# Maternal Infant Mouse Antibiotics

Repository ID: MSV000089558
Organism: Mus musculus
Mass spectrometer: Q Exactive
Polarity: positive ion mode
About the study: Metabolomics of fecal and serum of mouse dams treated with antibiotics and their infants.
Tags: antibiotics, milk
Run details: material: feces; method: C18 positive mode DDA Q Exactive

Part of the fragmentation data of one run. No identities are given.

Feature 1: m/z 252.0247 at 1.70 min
114.9120,9
117.9246,7
141.0553,8
149.0594,8
157.1450,7
162.0552,15
196.0803,7
197.1175,10
206.0189,8
207.0771,8
208.0345,15
208.0609,18
252.0247,100

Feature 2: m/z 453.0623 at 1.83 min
56.9667,5
68.9896,5
91.0185,6
115.9688,6
130.9655,6
131.8569,6
131.8998,6
140.9301,5
152.1175,5
220.0286,10
230.0426,42
238.0391,19
246.0061,7
246.0173,11
254.2282,6
256.0499,10
261.1579,6
264.0182,100
265.0216,12
282.0291,69
453.0612,16

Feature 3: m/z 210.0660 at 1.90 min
105.0336,1
149.0599,3
162.0552,22
163.0585,100
164.0609,13
191.0534,6
192.0558,1

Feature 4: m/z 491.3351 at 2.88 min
70.0292,4
70.0655,5
81.0701,5
86.0965,8
86.9711,4
91.8895,5
93.0701,5
107.0856,5
120.0811,7
121.1015,5
133.1013,5
145.0610,13
163.1545,4
185.8478,4
256.1035,5
293.2117,5
330.0710,5
352.7422,5
439.4895,5
491.3349,100

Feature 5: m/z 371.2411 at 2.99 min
69.0703,7
86.0966,3
91.8904,3
93.0701,4
105.0700,3
107.0856,6
109.1014,6
121.1013,6
125.0964,3
126.0917,3
133.1014,4
135.1169,4
137.0961,5
159.0923,7
160.0761,7
177.0543,3
177.1022,4
232.0951,8
246.0979,4
317.2116,4
330.1555,3
371.2410,100

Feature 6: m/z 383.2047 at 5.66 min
51.0287,5
62.0608,5
70.0656,7
74.0393,5
81.0701,5
84.0965,5
86.9358,5
98.0573,4
270.0954,6
324.3263,11
327.1414,12
383.2048,100
